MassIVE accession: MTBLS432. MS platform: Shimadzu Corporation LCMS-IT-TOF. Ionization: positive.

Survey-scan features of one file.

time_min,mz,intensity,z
0.09,119.024,9.1e4,-
0.10,181.993,5.3e4,-
0.10,128.048,4.7e4,-
0.10,174.109,4.5e4,-
0.10,120.847,3.8e4,-
0.10,188.508,3.6e4,-
0.12,109.520,1.1e5,-
0.12,120.073,4.6e4,-
0.15,127.039,1.0e5,-
0.15,132.105,2.2e4,-
0.17,102.393,1.6e4,-
0.18,154.988,1.8e5,-
0.18,120.023,1.2e5,-
0.20,183.982,1.9e5,-
0.20,131.531,1.3e5,-
0.20,183.290,2.6e4,-
0.22,61.010,9.3e4,-
0.22,197.048,2.9e4,-
0.22,98.507,2.6e4,-
0.22,121.662,2.0e4,-
0.23,105.036,1.5e5,-
0.23,103.544,1.2e5,-
0.23,137.990,3.3e4,-
0.23,196.545,3.3e4,-
0.25,137.055,1.1e5,-
0.25,188.058,5.4e4,-
0.25,171.147,4.2e4,-
0.25,169.126,1.9e4,-
0.27,153.062,1.2e5,-
0.27,73.532,6.8e4,-
0.27,122.019,6.6e4,-
0.29,145.039,7.8e4,-
0.29,144.989,7.1e4,-
0.29,100.026,3.6e4,-
0.30,143.040,7.2e4,-
0.30,150.059,4.5e4,-
0.32,188.062,1.6e5,-
0.32,132.046,1.6e5,-
0.32,177.050,8.8e4,-
0.32,171.995,6.8e4,-
0.32,157.085,4.7e4,-
0.34,186.012,1.3e5,-
0.34,121.477,8.7e4,-
0.34,104.027,7.7e4,-
0.35,147.063,1.6e5,-
0.35,120.073,6.2e4,-
0.35,91.520,5.8e4,-
0.37,170.044,7.2e4,-
0.39,136.041,4.7e4,-
0.40,197.567,3.6e4,-
0.40,171.034,1.9e4,-
0.40,110.249,1.9e4,-
0.42,149.024,1.5e5,-
0.47,143.995,1.7e5,-
0.47,133.050,5.2e4,-
0.49,119.029,2.1e5,-
0.49,118.032,2.0e5,-
0.49,101.021,1.6e5,-
0.49,169.044,8.1e4,-
0.50,94.766,1.4e5,-
0.50,103.775,4.2e4,-
0.50,83.238,3.2e4,-
0.52,102.261,2.0e5,-
0.52,91.521,2.0e5,-
0.52,114.043,8.8e4,-
0.52,86.988,5.3e4,-
0.69,100.069,1.7e5,-
0.72,72.079,1.9e5,-
0.72,144.377,1.7e5,-
0.72,120.511,1.1e5,-
0.73,95.055,1.9e5,-
0.73,144.323,9.5e4,-
0.75,116.305,7.2e4,-
0.75,121.764,4.2e4,-
0.77,86.062,9.3e4,-
0.79,62.039,5.2e4,-
0.82,157.099,1.5e5,-
0.82,112.070,1.1e5,-
0.82,112.040,7.2e4,-
0.82,101.058,5.7e4,-
0.82,122.275,3.6e4,-
0.84,108.078,9.2e4,-
0.85,96.042,6.0e4,-
0.87,78.062,7.6e4,-
0.87,61.186,1.9e4,-
0.90,110.025,6.5e4,-
0.90,121.973,5.9e4,-
0.92,116.106,2.0e5,-
0.92,61.213,2.9e4,-
0.94,104.064,1.2e5,-
0.95,100.072,7.8e4,-
0.97,186.071,4.2e4,-
0.98,171.078,6.4e4,-
1.00,130.297,1.3e5,-
1.02,148.097,1.2e5,-
1.05,85.026,2.0e5,-
1.05,132.079,1.5e5,-
1.08,151.059,9.0e4,-
1.10,134.079,2.6e4,-
1.12,78.063,1.2e5,-
1.12,83.018,1.1e5,-
1.12,62.035,2.9e4,-
1.14,121.973,6.7e4,-
1.14,98.988,5.4e4,-
1.15,142.117,1.8e5,-
1.15,104.064,1.5e5,-
1.15,61.186,2.3e4,-
1.25,121.968,8.3e4,-
1.25,61.231,2.3e4,-
1.27,128.069,8.7e4,-
1.30,103.061,1.1e5,-
1.30,121.764,8.9e4,-
1.32,104.067,1.1e5,-
1.32,189.087,5.0e4,-
1.32,102.247,2.3e4,-
1.34,167.072,1.7e5,-
1.34,61.449,2.3e4,-
1.35,101.961,4.4e4,-
1.37,62.039,4.4e4,-
1.37,156.066,2.3e4,-
1.39,103.065,1.2e5,-
1.40,121.972,5.6e4,-
1.42,142.122,3.6e4,-
1.42,61.304,2.9e4,-
1.44,95.043,6.3e4,-
1.44,61.476,1.6e4,-
1.50,98.990,9.9e4,-
1.52,124.050,5.9e4,-
1.54,60.973,1.3e5,-
1.54,78.063,1.1e5,-
1.54,121.764,5.5e4,-
1.55,188.056,2.0e5,-
1.60,102.253,1.9e4,-
1.62,61.231,2.3e4,-
1.65,124.046,9.4e4,-
1.67,116.103,9.9e4,-
1.69,130.085,1.7e5,-
1.69,185.039,4.9e4,-
1.69,127.038,4.6e4,-
1.70,170.088,2.1e5,-
1.70,132.314,2.0e5,-
1.70,104.063,9.8e4,-
1.70,61.304,2.3e4,-
1.72,182.078,1.8e5,-
1.72,74.054,2.3e4,-
1.74,143.116,1.1e5,-
1.74,100.072,3.9e4,-
1.77,121.764,5.9e4,-
1.77,143.039,3.9e4,-
1.79,111.055,2.2e5,-
1.79,121.826,1.7e5,-
1.79,122.275,3.6e4,-
1.80,103.066,1.1e5,-
1.80,92.047,8.8e4,-
1.80,150.059,2.3e4,-
1.84,80.009,3.4e4,-
1.85,151.058,1.6e5,-
1.85,78.062,1.6e5,-
1.87,144.072,6.6e4,-
1.89,105.043,5.7e4,-
1.89,181.050,2.7e4,-
1.90,149.021,4.4e4,-
1.90,180.070,3.2e4,-
1.92,174.424,1.9e5,-
1.92,115.046,1.6e5,-
1.92,144.066,6.5e4,-
1.94,174.365,8.7e4,-
1.95,78.065,1.4e5,-
1.95,121.764,4.9e4,-
1.97,61.304,1.9e4,-
1.99,129.060,8.7e4,-
2.00,62.039,7.1e4,-
2.02,180.063,7.9e4,-
2.02,153.062,5.4e4,-
2.04,116.104,1.1e5,-
2.05,181.050,3.9e4,-
2.05,101.029,1.9e4,-
2.07,103.063,1.8e5,-
2.07,120.511,1.4e5,-
2.08,104.067,7.1e4,-
2.08,140.541,4.9e4,-
2.10,115.046,9.3e4,-
2.12,198.071,1.2e5,-
2.13,166.072,8.1e4,-
2.15,120.073,1.2e5,-
2.17,112.032,9.1e4,-
2.17,83.227,1.9e4,-
2.19,139.047,2.0e5,-
2.19,132.094,1.6e5,-
2.19,149.027,1.1e5,-
2.20,121.892,2.3e4,-
2.22,119.035,1.2e5,-
2.23,159.088,1.6e5,-
2.25,80.010,7.2e4,-
2.27,91.019,1.9e5,-
2.27,110.528,4.6e4,-
2.28,104.067,1.6e5,-
2.28,161.083,6.5e4,-
2.28,98.983,5.5e4,-
2.28,174.422,4.1e4,-
2.30,149.021,9.6e4,-
2.30,129.054,6.5e4,-
2.32,103.063,2.1e5,-
2.32,132.098,1.7e5,-
2.32,74.054,3.6e4,-
2.35,101.024,3.7e4,-
2.35,120.339,2.9e4,-
2.35,83.259,1.9e4,-
2.37,153.295,1.8e5,-
2.38,132.012,3.2e4,-
2.38,102.177,2.3e4,-
2.40,186.018,1.7e5,-
2.40,112.071,5.0e4,-
2.42,182.080,4.2e4,-
2.42,61.213,2.9e4,-
2.45,145.047,1.0e5,-
2.47,150.053,5.4e4,-
2.47,139.045,3.9e4,-
2.47,80.009,3.4e4,-
2.47,61.186,2.2e4,-
2.50,121.972,5.4e4,-
2.52,83.019,2.2e5,-
2.52,116.066,1.3e5,-
2.53,115.042,1.2e5,-
2.53,81.521,5.5e4,-
2.55,181.051,1.1e5,-
2.55,122.544,9.3e4,-
2.57,121.820,1.2e5,-
2.57,105.037,5.9e4,-
2.57,95.047,3.6e4,-
2.57,190.060,3.1e4,-
2.58,116.103,1.4e5,-
2.58,121.620,1.3e5,-
2.60,180.064,1.4e5,-
2.60,78.063,8.4e4,-
2.62,144.068,1.1e5,-
2.62,111.019,5.7e4,-
2.62,100.072,5.4e4,-
2.63,118.083,1.8e5,-
2.63,139.045,6.0e4,-
2.65,81.517,9.0e4,-
2.65,117.052,2.6e4,-
2.67,115.072,8.8e4,-
2.67,113.052,3.6e4,-
2.69,173.088,9.6e4,-
2.70,104.067,5.6e4,-
2.72,121.825,7.8e4,-
2.73,148.144,7.8e4,-
2.80,98.983,6.0e4,-
2.82,83.019,2.1e5,-
2.82,101.058,3.9e4,-
2.82,183.047,3.4e4,-
2.82,122.275,2.9e4,-
2.85,83.259,2.0e4,-
2.85,102.177,2.0e4,-
2.87,95.043,3.2e4,-
2.90,189.121,5.2e4,-
2.92,188.063,1.9e4,-
2.95,81.520,1.6e5,-
2.95,149.021,6.9e4,-
2.95,133.050,2.3e4,-
2.97,103.062,1.5e5,-
2.97,103.544,1.2e5,-
2.97,142.045,4.4e4,-
2.97,70.511,3.4e4,-
2.98,122.548,1.0e5,-
2.98,181.050,5.2e4,-
2.98,163.130,4.6e4,-
2.98,95.047,4.4e4,-
2.98,110.522,3.6e4,-
2.98,61.231,2.6e4,-
3.00,182.983,1.7e5,-
3.00,116.070,9.4e4,-
3.00,129.057,8.2e4,-
3.02,105.037,1.0e5,-
3.02,111.018,9.5e4,-
3.02,117.052,6.4e4,-
3.02,140.541,5.9e4,-
3.02,124.051,5.2e4,-
3.03,147.064,5.4e4,-
3.03,189.042,4.9e4,-
3.03,80.014,2.8e4,-
3.03,61.186,1.9e4,-
3.05,154.052,6.9e4,-
3.05,199.105,3.1e4,-
3.05,102.177,2.3e4,-
3.07,150.087,1.2e5,-
3.08,139.039,1.0e5,-
3.08,126.050,2.6e4,-
3.08,83.259,1.9e4,-
3.10,130.084,1.8e5,-
3.12,120.074,1.1e5,-
3.12,121.616,5.6e4,-
3.12,100.072,3.8e4,-
3.12,74.058,3.1e4,-
3.13,149.026,1.5e5,-
3.13,183.047,6.0e4,-
3.15,142.040,1.0e5,-
3.15,116.074,8.0e4,-
3.17,78.062,6.0e4,-
3.19,101.023,4.1e4,-
3.20,80.008,9.5e4,-
3.20,119.522,5.2e4,-
3.20,186.016,4.9e4,-
3.22,70.507,7.6e4,-
3.22,128.070,2.6e4,-
3.23,182.071,4.3e4,-
3.25,78.068,9.3e4,-
3.25,111.020,5.9e4,-
3.27,129.053,1.3e5,-
3.27,163.129,8.7e4,-
3.27,124.046,7.5e4,-
3.27,94.041,7.3e4,-
3.27,104.068,6.2e4,-
3.27,198.110,5.2e4,-
3.27,102.440,1.9e4,-
3.28,103.062,2.0e5,-
3.28,181.051,6.1e4,-
3.32,118.084,2.0e5,-
3.32,109.026,1.6e5,-
3.32,105.038,1.1e5,-
3.32,121.820,9.2e4,-
3.32,120.073,7.3e4,-
3.33,122.544,2.1e5,-
3.33,80.010,5.9e4,-
3.38,89.501,3.9e4,-
3.40,117.051,6.8e4,-
3.40,103.543,3.6e4,-
3.42,180.072,1.5e5,-
3.42,112.034,1.0e5,-
3.42,143.116,3.6e4,-
3.47,103.065,2.0e5,-
3.47,84.058,1.3e5,-
3.47,88.111,3.6e4,-
3.48,146.305,1.7e5,-
3.48,98.982,8.8e4,-
3.48,95.043,3.6e4,-
3.50,146.363,2.2e5,-
3.50,152.548,8.2e4,-
3.50,121.968,4.9e4,-
3.52,154.057,1.3e5,-
3.53,129.053,1.2e5,-
3.53,100.072,7.1e4,-
3.53,122.275,1.6e4,-
3.57,95.047,9.5e4,-
3.57,119.522,3.6e4,-
3.60,118.082,1.7e5,-
3.60,116.102,9.1e4,-
3.60,166.381,8.3e4,-
3.60,94.038,5.7e4,-
3.60,162.045,3.3e4,-
3.62,115.042,1.6e5,-
3.62,120.517,1.2e5,-
3.62,74.059,3.3e4,-
3.63,101.024,5.4e4,-
3.63,89.501,3.3e4,-
3.65,181.050,4.9e4,-
3.65,102.177,2.1e4,-
3.67,122.544,1.4e5,-
3.67,145.044,9.7e4,-
3.67,101.058,2.9e4,-
3.70,189.040,9.5e4,-
3.70,62.039,4.6e4,-
3.72,120.809,1.3e5,-
3.72,144.071,7.0e4,-
3.72,83.259,1.9e4,-
3.73,132.052,1.9e5,-
3.73,102.183,4.7e4,-
3.73,102.440,1.9e4,-
3.75,81.518,1.8e5,-
3.75,111.019,7.9e4,-
3.77,141.049,7.0e4,-
3.77,92.534,4.3e4,-
3.78,61.186,2.0e4,-
3.78,61.304,1.9e4,-
3.80,112.029,1.9e5,-
3.80,103.547,5.7e4,-
3.80,100.072,5.4e4,-
3.80,148.097,2.9e4,-
3.83,129.057,5.2e4,-
3.83,78.062,4.9e4,-
3.85,130.077,2.2e5,-
3.85,177.057,1.1e5,-
3.87,147.065,1.3e5,-
3.87,74.059,3.6e4,-
3.88,84.058,2.0e5,-
3.88,153.064,1.9e5,-
3.88,121.658,1.4e5,-
3.88,105.039,1.2e5,-
3.88,194.116,1.2e5,-
3.88,132.099,7.0e4,-
3.88,121.815,6.4e4,-
3.88,131.534,5.6e4,-
3.88,122.007,3.6e4,-
3.90,115.046,1.7e5,-
3.90,103.545,1.4e5,-
3.90,116.070,3.6e4,-
3.92,104.066,9.0e4,-
3.92,99.001,8.8e4,-
3.92,89.502,5.2e4,-
